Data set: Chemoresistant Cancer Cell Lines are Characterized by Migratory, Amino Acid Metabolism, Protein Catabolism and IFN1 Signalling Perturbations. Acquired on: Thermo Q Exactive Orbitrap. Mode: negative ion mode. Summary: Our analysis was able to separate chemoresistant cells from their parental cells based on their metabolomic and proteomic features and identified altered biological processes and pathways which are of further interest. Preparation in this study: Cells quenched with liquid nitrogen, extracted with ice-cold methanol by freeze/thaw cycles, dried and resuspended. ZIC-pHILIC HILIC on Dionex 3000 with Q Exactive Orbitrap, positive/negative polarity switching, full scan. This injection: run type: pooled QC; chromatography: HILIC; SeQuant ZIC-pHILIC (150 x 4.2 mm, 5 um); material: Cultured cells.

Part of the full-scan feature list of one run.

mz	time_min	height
178.990	14.52	3.9e5
140.033	14.53	2.0e6
118.969	14.53	1.3e6
389.972	14.53	8.1e5
198.975	14.53	6.3e5
123.061	14.53	5.9e5
282.008	14.53	5.5e5
471.919	14.53	5.2e5
467.878	14.53	4.8e5
351.961	14.55	2.5e6
498.818	14.55	1.8e6
197.991	14.55	1.4e6
367.105	14.55	1.3e6
413.961	14.55	1.1e6
343.948	14.55	9.6e5
264.908	14.55	6.2e5
304.940	14.55	5.7e5
599.865	14.55	5.3e5
168.965	14.55	4.9e5
540.829	14.55	4.5e5
181.929	14.55	4.3e5
180.025	14.56	3.0e6
202.033	14.56	2.7e6
224.015	14.56	1.5e6
157.036	14.56	1.5e6
303.955	14.56	1.2e6
409.920	14.56	9.4e5
515.884	14.56	7.9e5
237.984	14.56	7.2e5
183.491	14.56	6.7e5
387.938	14.56	6.2e5
530.103	14.56	5.8e5
497.944	14.56	5.5e5
416.860	14.56	5.0e5
259.091	14.56	4.5e5
621.847	14.56	4.4e5
445.896	14.56	4.2e5
144.969	14.56	4.1e5
469.876	14.56	4.0e5
98.963	14.56	4.0e5
